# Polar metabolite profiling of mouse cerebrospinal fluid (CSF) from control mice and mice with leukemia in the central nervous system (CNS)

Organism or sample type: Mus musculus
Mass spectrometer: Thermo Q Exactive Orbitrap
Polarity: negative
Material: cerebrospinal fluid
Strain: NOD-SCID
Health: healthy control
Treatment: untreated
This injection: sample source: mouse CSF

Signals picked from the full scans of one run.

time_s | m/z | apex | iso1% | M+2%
298 | 169.992 | 1.8e8 | - | -
298 | 110.991 | 5.0e7 | - | -
298 | 394.944 | 2.8e7 | - | -
298 | 139.989 | 2.8e7 | - | -
298 | 87.996 | 7.5e6 | - | -
298 | 203.995 | 7.5e6 | - | -
300 | 230.990 | 3.6e7 | - | -
300 | 138.020 | 2.9e7 | - | -
300 | 233.982 | 1.1e7 | - | -
300 | 395.000 | 1.1e7 | - | -
300 | 258.000 | 8.6e6 | - | -
300 | 217.987 | 7.6e6 | - | -
301 | 351.979 | 5.2e7 | - | -
301 | 168.984 | 6.8e6 | - | -
303 | 257.967 | 2.1e7 | - | -
303 | 257.970 | 1.9e7 | - | -
303 | 199.010 | 1.6e7 | - | -
303 | 353.974 | 6.5e6 | - | -
304 | 232.974 | 2.2e7 | - | -
304 | 308.990 | 1.1e7 | - | -
308 | 139.989 | 2.4e7 | - | -
309 | 106.996 | 1.2e7 | - | -
309 | 135.986 | 6.2e6 | - | -
311 | 307.989 | 9.0e7 | - | -
312 | 153.997 | 6.1e8 | - | -
312 | 172.023 | 9.4e6 | - | -
312 | 304.978 | 8.6e6 | - | -
312 | 98.743 | 7.3e6 | - | -
314 | 257.993 | 1.6e7 | - | -
314 | 171.988 | 9.5e6 | - | -
315 | 154.985 | 1.0e7 | - | -
315 | 398.968 | 8.2e6 | - | -
317 | 306.985 | 7.3e8 | - | -
317 | 395.968 | 6.8e8 | - | -
317 | 260.993 | 3.8e7 | - | -
317 | 261.980 | 3.0e7 | - | -
317 | 352.981 | 6.4e6 | - | -
319 | 87.885 | 2.7e7 | - | -
319 | 394.987 | 2.0e7 | - | -
320 | 110.991 | 4.6e7 | - | -
